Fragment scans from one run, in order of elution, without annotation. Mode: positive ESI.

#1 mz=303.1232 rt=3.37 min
abundant (>20%)	114.0944,285.1109
less abundant (5-20%)	128.0718,131.1192,206.1149,213.1565,224.1289,241.1528,284.1104
low abundance (<5%)	46.0692,59.0651,72.0840,96.0839,100.0778

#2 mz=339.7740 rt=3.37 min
abundant (>20%)	58.0682,120.0773,136.0647,236.1555,322.2396,331.3106
less abundant (5-20%)	57.0394,59.0651,60.0846,87.0477,95.0892,102.0528,110.0747,111.0499

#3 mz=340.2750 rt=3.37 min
abundant (>20%)	46.0673,58.0671,59.0564,96.0811,98.9787,113.1074,120.0789,144.1038,166.0900,196.1431,209.1685,236.1512,275.2509,322.2447

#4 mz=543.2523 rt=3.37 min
abundant (>20%)	480.3079,543.2545
less abundant (5-20%)	118.0854,184.0737,209.1685,233.0454,237.1456,322.2573,371.2433,444.4027,467.3022,481.2847,485.3471,498.3677

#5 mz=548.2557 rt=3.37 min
abundant (>20%)	104.1101,171.1131,184.0737,185.0875,189.1182,199.1083,202.0717,205.0993,213.0847,220.1349,318.1635,355.0591,365.1951,489.2091

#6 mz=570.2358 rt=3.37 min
abundant (>20%)	570.2293
less abundant (5-20%)	60.0846,89.0612,133.0896,177.1095,184.0794,371.2217,526.2210,552.3254
low abundance (<5%)	117.0903,202.0677,221.1431,298.0921,302.1235

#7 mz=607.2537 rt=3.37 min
abundant (>20%)	371.2217,570.2360
less abundant (5-20%)	71.0747,177.1095,210.1533,217.1615,218.1192,224.0342,339.1294,355.3425,474.9856,552.2032,563.2209,590.2746

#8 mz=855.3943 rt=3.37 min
abundant (>20%)	855.3878
less abundant (5-20%)	220.0411,361.2742,580.3000,628.3040,664.3401,795.2262
low abundance (<5%)	87.0477,348.1791,387.2931,388.2976,395.2148,398.2013,404.1880

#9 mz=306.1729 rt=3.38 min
abundant (>20%)	59.0640,61.0162,73.0681,85.0300,88.1129,95.0933,97.0657,117.0721,130.0834,141.1001,145.0771,170.1568,198.1457,219.1228

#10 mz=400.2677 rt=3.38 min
abundant (>20%)	59.0694,81.0655,85.0364,95.0851,119.0923,125.0617,127.0386,128.0495,129.0564,138.0586,144.0970,161.1256,175.0806,400.2733

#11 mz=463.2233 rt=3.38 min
abundant (>20%)	73.0525,86.0971,138.0586,147.0744,183.0893,184.0718,195.0837,210.9689,237.1586,249.1659,297.2459,341.0341,342.0287,445.2118

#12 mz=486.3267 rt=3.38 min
abundant (>20%)	137.0500,145.0822,161.1274,210.1492,227.1389,367.2280,424.2841,441.3419,451.3228,463.3190,486.3289
less abundant (5-20%)	72.0852,86.1141,114.0944

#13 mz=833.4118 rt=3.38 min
abundant (>20%)	563.4409,591.4256,650.5080,833.4070
less abundant (5-20%)	163.1152,181.1228,355.0696,356.0659,429.0823,430.0609,565.0532,565.1601,650.3037,692.4554

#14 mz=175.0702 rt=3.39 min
abundant (>20%)	55.0585,56.9683,60.0530,61.0481,70.0312,71.0214,71.9552,77.0389,81.9612,85.0300,97.0297,98.9787,100.0820,116.0737

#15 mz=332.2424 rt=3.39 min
abundant (>20%)	85.0313,159.0294
less abundant (5-20%)	291.0808
low abundance (<5%)	72.0805,74.0685,86.0997,97.0699,98.9759,105.0369,110.0585,126.0316,128.0495,149.0613,182.0886

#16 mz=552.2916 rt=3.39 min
abundant (>20%)	104.1101,184.0775,534.2814
less abundant (5-20%)	86.0971,138.0603,258.1063,415.2927
low abundance (<5%)	94.0642,123.0770,137.0582,295.0574,297.0764,348.2131,355.0696

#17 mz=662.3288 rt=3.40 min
abundant (>20%)	359.2577,578.2774,591.4359,650.5115
less abundant (5-20%)	137.0483,152.0719,188.0915,220.0390,268.0595,286.0750,304.0904,547.4451,606.5060,626.3047

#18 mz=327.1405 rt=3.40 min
abundant (>20%)	137.0482

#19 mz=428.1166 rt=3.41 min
abundant (>20%)	116.0494,160.0392
low abundance (<5%)	94.0682,235.0122

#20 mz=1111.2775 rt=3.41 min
abundant (>20%)	843.1956
less abundant (5-20%)	235.0144,311.0324,367.0609,439.0655,443.0674,635.1413,843.6935
low abundance (<5%)	137.0565,385.0588,461.0590,575.0881,635.3892,709.1354

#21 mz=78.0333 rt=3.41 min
abundant (>20%)	41.0428,41.2889,42.0391,43.0639,50.0200,51.0288,52.0305,53.0194

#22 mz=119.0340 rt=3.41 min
abundant (>20%)	40.0211,59.0531,65.0159,83.9372,92.0282,119.0355
less abundant (5-20%)	41.0437,43.0583,44.0525,50.0220,53.9979,67.0312,77.0167,91.0575

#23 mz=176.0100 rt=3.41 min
abundant (>20%)	78.0362,94.0655,138.0569
less abundant (5-20%)	51.0248,93.0583
low abundance (<5%)	50.0180,53.0419,67.0554,79.0425,92.0511,96.0480,106.0315

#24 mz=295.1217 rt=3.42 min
abundant (>20%)	85.0312,137.0959,158.1286,295.1248
less abundant (5-20%)	95.0603,98.9772,138.0569
low abundance (<5%)	60.0824,68.0498,70.0677,94.0682,99.0835,144.0986,179.0992

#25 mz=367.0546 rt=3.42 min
abundant (>20%)	137.0959,138.0552,174.9931,235.0144
less abundant (5-20%)	98.9744,158.1268,193.0106,295.1200
low abundance (<5%)	94.0669,158.9903,223.1389,230.1390,230.2477,253.0113

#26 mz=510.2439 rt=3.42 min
abundant (>20%)	235.0187,249.1902,277.1775,351.2087,369.2260
less abundant (5-20%)	94.0696,137.0597,138.0585,163.1169,174.9969,203.1738,231.1826,236.0323,320.2270

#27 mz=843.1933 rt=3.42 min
abundant (>20%)	277.1868,311.0374,351.2166,369.2125,575.1083,593.1078,709.1504,711.1389
less abundant (5-20%)	121.1065,249.1835,443.0555,575.6105,709.6407,825.4136

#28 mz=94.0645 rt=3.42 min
abundant (>20%)	53.0440,78.0388,79.0451
less abundant (5-20%)	41.0428,42.0373,51.0269,52.0346,65.0432,67.0589,80.0527
low abundance (<5%)	50.0210

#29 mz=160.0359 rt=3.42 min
abundant (>20%)	78.0376,94.0684,138.0571
less abundant (5-20%)	51.0279,79.0451,93.0598
low abundance (<5%)	53.0409,65.0398,67.0578,92.0513,96.0467,106.0302

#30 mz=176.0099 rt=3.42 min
abundant (>20%)	71.0664,75.0465,76.0211,98.9760,107.0513,134.0788

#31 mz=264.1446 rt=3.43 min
abundant (>20%)	127.1020,138.0571
less abundant (5-20%)	85.0793,94.0684,110.0718
low abundance (<5%)	78.0351,102.0102

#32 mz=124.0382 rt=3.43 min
abundant (>20%)	78.0376,80.0527
less abundant (5-20%)	53.0430
low abundance (<5%)	42.0373,51.0259,52.0224,79.0451,106.0331

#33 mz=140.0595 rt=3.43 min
abundant (>20%)	78.0363,79.0401,80.0427,94.0684,140.0621
less abundant (5-20%)	53.0409,93.0584,95.0714,96.0757,98.9788,124.0408
low abundance (<5%)	51.0248,54.9887,65.0421

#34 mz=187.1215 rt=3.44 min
abundant (>20%)	94.0684
low abundance (<5%)	56.0525

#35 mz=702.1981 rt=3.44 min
abundant (>20%)	138.0571
less abundant (5-20%)	94.0684
low abundance (<5%)	78.0363,565.1471

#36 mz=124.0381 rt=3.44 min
abundant (>20%)	42.0381,78.0374,80.0539
less abundant (5-20%)	53.0429
low abundance (<5%)	52.0223,79.0437,106.0315,122.0284

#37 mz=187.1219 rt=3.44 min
abundant (>20%)	94.0682
less abundant (5-20%)	78.0349,80.0526
low abundance (<5%)	124.0422

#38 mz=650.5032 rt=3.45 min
abundant (>20%)	291.0685,591.4352
less abundant (5-20%)	159.0275,563.4370,606.5089
low abundance (<5%)	202.0655,225.0489,332.0575,345.0471,376.0371,547.4478

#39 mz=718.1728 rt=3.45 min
abundant (>20%)	94.0668,537.1398,581.1222,591.4455
less abundant (5-20%)	138.0601,184.0716,275.1037,309.1764,313.0454,444.0853,450.0962,512.5999,563.4170,650.4965

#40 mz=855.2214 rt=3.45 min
abundant (>20%)	581.1256,718.1596
less abundant (5-20%)	94.0682,537.1235,674.1838,855.2182
low abundance (<5%)	253.0894,275.0944,444.0823,450.0694,567.0920,581.3356,582.1254,587.0451

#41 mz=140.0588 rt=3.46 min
abundant (>20%)	78.0362,79.0399,80.0438,94.0668,140.0619
less abundant (5-20%)	53.0408,54.9875,65.0420,93.0596,95.0699,96.0755,98.9772
low abundance (<5%)	51.0258,67.0553

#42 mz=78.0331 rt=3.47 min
abundant (>20%)	41.0410,43.0593,50.0180,51.0258
less abundant (5-20%)	49.0094,52.0193,53.0153,65.0046,78.0363
low abundance (<5%)	40.8055,41.5485,42.0099,43.3465,44.3187

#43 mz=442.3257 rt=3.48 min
abundant (>20%)	138.0587,198.1498,210.1513,228.1609,245.1827,424.3133,442.3287
less abundant (5-20%)	127.0988,170.1587,197.1620,238.0815,297.2582,314.2804,337.2095

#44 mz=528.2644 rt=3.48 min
abundant (>20%)	94.0670,391.2163
less abundant (5-20%)	138.0570

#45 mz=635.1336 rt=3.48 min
abundant (>20%)	235.0146,311.0303,367.0532,391.2135,443.0620
less abundant (5-20%)	138.0587,498.3397,503.0909,575.1089,635.1420
low abundance (<5%)	94.0697,184.0604,333.0139,360.2547

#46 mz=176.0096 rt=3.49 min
abundant (>20%)	78.0375,94.0697,138.0570
less abundant (5-20%)	93.0584
low abundance (<5%)	51.0258,65.0421,67.0577,79.0425,92.0526

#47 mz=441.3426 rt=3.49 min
abundant (>20%)	104.1101,116.0496,160.0359,185.0799,198.1518,209.1685,210.1534,227.1707,235.0190,244.2001,297.2534,336.2193,337.1966,423.3326

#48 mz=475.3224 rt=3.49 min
abundant (>20%)	475.3196
low abundance (<5%)	94.0670,249.1550,338.2141,414.9550

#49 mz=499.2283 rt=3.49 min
abundant (>20%)	362.1804,454.3433,475.3166
less abundant (5-20%)	436.3377
low abundance (<5%)	94.0684,138.0504,172.1128,453.3374

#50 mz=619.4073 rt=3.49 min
abundant (>20%)	393.3399,619.4066
less abundant (5-20%)	351.0721,532.2114
low abundance (<5%)	184.0776,219.0438,295.0479,427.1112,472.2242,497.1985,498.2079,515.1937,531.2328,559.1299

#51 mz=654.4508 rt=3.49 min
abundant (>20%)	258.1832,654.4460
less abundant (5-20%)	284.1982
low abundance (<5%)	86.0946,171.1169,173.0229,226.1637,326.2453,369.2912,371.2625,383.2194,397.2766,619.2143,619.4171

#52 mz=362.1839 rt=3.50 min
abundant (>20%)	78.0375,104.0571,138.0620,146.0656,149.0957,172.1146,236.1620,241.9894,326.1970,344.2101
less abundant (5-20%)	70.0713,94.0683,96.0577,98.0568

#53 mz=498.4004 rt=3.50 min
abundant (>20%)	435.3255,453.3403
low abundance (<5%)	209.1644,210.1513,336.2270

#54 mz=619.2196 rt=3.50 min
abundant (>20%)	393.3342,532.2015
less abundant (5-20%)	219.0438,295.0478,351.0826,472.2211,516.1956,531.2618,575.2234
low abundance (<5%)	291.0546,366.8889,394.0424,406.3182,427.0386

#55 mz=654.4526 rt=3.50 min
abundant (>20%)	258.1786,654.4459
less abundant (5-20%)	284.1958,619.3960
low abundance (<5%)	70.0677,86.0972,161.1310,171.1205,226.1510,369.2857,371.2678,397.2737,484.3509,619.2107

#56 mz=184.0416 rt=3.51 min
abundant (>20%)	83.0001,101.0092,111.0055,139.0577,166.0339
less abundant (5-20%)	94.0642,95.0728,138.0570,184.0413
low abundance (<5%)	58.0682,78.0388,79.0400,123.0147,124.0236

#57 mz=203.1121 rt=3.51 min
abundant (>20%)	59.0629,83.0001,101.0092,111.0055
low abundance (<5%)	84.0854,101.9534,119.0218,126.0285,139.0130,203.1098

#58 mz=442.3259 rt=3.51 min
abundant (>20%)	159.0312,174.0391,198.1498,210.1492,291.0689,393.2478
less abundant (5-20%)	170.1550,228.1566,297.2533,337.2068,424.3190,442.3315
low abundance (<5%)	114.0869,128.0797

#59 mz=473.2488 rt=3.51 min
abundant (>20%)	336.2064
less abundant (5-20%)	94.0683,120.0804,130.0866,159.0277,172.1109,174.0465,190.1032,198.1478,210.1553,297.2460,323.1888,410.3135,428.3143

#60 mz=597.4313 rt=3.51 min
abundant (>20%)	354.2282,580.3983,597.4283
less abundant (5-20%)	198.1498,336.2244,337.2094,428.3231,436.3288,452.3565,453.3463,470.3693,473.2354,537.1894,579.4102

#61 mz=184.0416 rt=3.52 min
abundant (>20%)	83.0000,111.0085,139.0593,166.0338,184.0451
less abundant (5-20%)	79.0375,95.0713,101.0106,138.0586
low abundance (<5%)	55.0574,56.9810,94.0724,106.0272,124.0298

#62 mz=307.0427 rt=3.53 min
abundant (>20%)	59.0650,85.0300,94.0669,98.9787,110.0659,111.0899,114.0914,127.0370,138.0520,157.0508,162.1332,163.0470,170.0816,174.9988

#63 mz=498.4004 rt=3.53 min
abundant (>20%)	435.3283,453.3372
low abundance (<5%)	127.1003,128.0813,174.0409,209.1623,336.2320

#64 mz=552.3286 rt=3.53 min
abundant (>20%)	367.3223,453.3492
less abundant (5-20%)	127.0956,226.1910,435.3283
low abundance (<5%)	83.0884,89.0612,111.0914,138.0586,155.0112,173.0154,221.0824,260.0515,275.2648

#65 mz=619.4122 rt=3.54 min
abundant (>20%)	607.2468
less abundant (5-20%)	589.2302,601.3122
low abundance (<5%)	167.0566,184.0451,351.0693,361.2634,472.1781,488.1994,513.2083,531.2454,532.1884,545.2312,563.2274

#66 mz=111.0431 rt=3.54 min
abundant (>20%)	41.0428,42.0390,43.0095,53.0183,54.0413,55.0605,65.0420,67.0358,68.0532,79.0387,81.0515,82.0553,83.0665,84.0518

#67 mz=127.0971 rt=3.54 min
abundant (>20%)	41.0410,43.0325,68.0521,85.0778
less abundant (5-20%)	44.0525,59.0520,110.0746
low abundance (<5%)	42.0363,56.0513,58.0670,60.0551,73.0656,127.0986

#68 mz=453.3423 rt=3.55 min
abundant (>20%)	435.3249,453.3367
less abundant (5-20%)	209.1662,210.1489,226.1887,336.2265,393.2417
low abundance (<5%)	100.1157,160.0409,198.0822,227.1725,326.2778,343.3029,417.3164

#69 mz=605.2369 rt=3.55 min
abundant (>20%)	435.3308,453.3367,605.2290
less abundant (5-20%)	209.1662,336.2317,561.2443,587.2119
low abundance (<5%)	210.1469,226.1929,326.2854,335.2455,391.2129,453.8185,456.2376

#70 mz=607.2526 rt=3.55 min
abundant (>20%)	315.1599,534.2224,563.2502,589.2535,605.2325
less abundant (5-20%)	155.1160,184.0716,488.2144,513.2205,529.2289,531.2416,545.2405,561.2410,605.3742

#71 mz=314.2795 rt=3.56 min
abundant (>20%)	137.0465,281.0510
less abundant (5-20%)	265.0148
low abundance (<5%)	46.0672,73.0488,100.1143,127.0954,136.0645,170.1547,198.1515,207.0336,209.1641,248.9882,299.0558

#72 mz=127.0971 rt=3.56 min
abundant (>20%)	41.0410,43.0316,68.0521,85.0779
less abundant (5-20%)	44.0516,110.0732
low abundance (<5%)	42.0372,56.0535,59.0499,60.0617

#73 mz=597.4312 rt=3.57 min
abundant (>20%)	245.1891,580.4012,597.4313
less abundant (5-20%)	201.1259,210.1491,314.2053,354.2411,445.3035,453.3430,470.3750,579.4063
low abundance (<5%)	86.1023,173.1281,206.1026

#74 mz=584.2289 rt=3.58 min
abundant (>20%)	201.1259,245.1847,479.1811,497.1823
less abundant (5-20%)	86.0997,89.0599,173.1262,192.9599,223.9752,243.1448,314.2028,315.1551,343.2016,445.2975

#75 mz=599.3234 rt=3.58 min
abundant (>20%)	599.3150
low abundance (<5%)	127.0987,189.1277,281.0488,291.0687,423.2397,467.2654,479.1872,486.2264,495.6638,497.1979,582.4139,584.3622,597.4725

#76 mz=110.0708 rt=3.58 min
abundant (>20%)	43.0334,44.0171,55.0324,68.0509,69.0515,78.0387,81.0616,94.0696

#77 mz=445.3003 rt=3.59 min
abundant (>20%)	86.0984,157.1335,173.1225,189.1199,201.1238,245.1868
less abundant (5-20%)	59.0650,101.0698,185.1332,198.1476,199.1775,226.1528,227.1768,369.2556

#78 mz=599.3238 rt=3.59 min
abundant (>20%)	127.0986,184.0659,207.9932,329.1142,343.0714,355.2176,361.2712,373.1543,406.9809,467.2926,486.2325,539.1578,568.2808,597.4825

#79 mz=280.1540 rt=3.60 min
abundant (>20%)	85.0312
less abundant (5-20%)	60.0835,91.0575
low abundance (<5%)	144.1020,150.0270

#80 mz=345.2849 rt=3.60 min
abundant (>20%)	85.0312
less abundant (5-20%)	70.0665,91.0588,98.9870,114.0958,144.1087,170.1548,221.0823,280.1519,345.2899
low abundance (<5%)	57.0362,60.0845,74.0975,99.9779

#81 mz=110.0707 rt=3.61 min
abundant (>20%)	41.0419,43.0362,55.0574,56.0524,66.0386,67.0496,68.0533,69.0469,80.0501,83.0704,95.0398

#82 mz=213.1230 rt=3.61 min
abundant (>20%)	56.9693,69.0340,70.0688,82.0693,83.0922,85.0701,95.0603,96.0742,98.9786,100.0778,112.0785,127.0322,168.1372,213.1215

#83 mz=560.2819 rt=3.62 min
abundant (>20%)	84.0480,96.0452,126.0552,144.0666,173.0227,370.2501,399.2139,542.2589
less abundant (5-20%)	98.9856,283.2274,292.0669,352.2523
low abundance (<5%)	68.0521,80.0514

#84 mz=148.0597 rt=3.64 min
abundant (>20%)	43.0602,45.0165,56.0545,57.0744,58.0660,61.0360,70.0665,71.0521,79.9383,81.9396,83.0525,92.0525,93.0570,103.0460

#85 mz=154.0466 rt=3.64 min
abundant (>20%)	56.0524,58.0692,127.0353
less abundant (5-20%)	42.0391,44.0525,45.0609,70.0677,72.0828,86.0072,100.0244
low abundance (<5%)	67.0427,68.0521,81.0731,108.0802

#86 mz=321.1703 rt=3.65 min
abundant (>20%)	60.0835,85.0312,86.0358,87.0332,130.0641,131.0693,132.0718,151.1151,177.0777,178.0814
less abundant (5-20%)	98.9773,145.1041,176.0712,308.1866

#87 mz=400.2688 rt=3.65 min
abundant (>20%)	60.0813,85.0325,101.0600,127.1019,135.1205,138.0520,144.1004,161.1273,165.1260,170.1512,198.1536,374.2683,400.2733
less abundant (5-20%)	69.0749

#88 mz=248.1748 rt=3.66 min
abundant (>20%)	85.0312,86.0345,87.0358
less abundant (5-20%)	60.0813
low abundance (<5%)	57.0733,58.0756,61.0865,100.9922,144.1054,145.1092,146.1096,248.1774

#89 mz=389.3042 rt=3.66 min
abundant (>20%)	59.0629,67.0611,69.0691,79.0550,81.0730,85.0364,91.0535,93.0692,111.0454,128.0717,129.0580,130.0592,138.0536,371.1781

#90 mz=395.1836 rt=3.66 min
abundant (>20%)	127.1003
less abundant (5-20%)	85.0792,110.0732
low abundance (<5%)	168.0807,228.1225,321.1656

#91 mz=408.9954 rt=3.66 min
abundant (>20%)	97.0297
less abundant (5-20%)	72.0816,85.0273,89.0638,115.0389,127.0971,136.9430,154.0520,202.0676,226.9587,244.9713,247.1734,265.1545,350.2087

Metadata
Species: Haliotis discus hannai
Instrument: ABI Sciex 5600 TripleTOF
Acclimation: 30 °C for 62 days
Treatment: 31 °C acute heat for 3 hours
Method: positive ion mode, HILIC
Material: hepatopancreas
Sample: heat exposure: group H exposure to 31°C for 3hours; chromatography: HILIC; Acquity UPLC BEH Amide (100 x 2.1mm, 1.7µm)
Study: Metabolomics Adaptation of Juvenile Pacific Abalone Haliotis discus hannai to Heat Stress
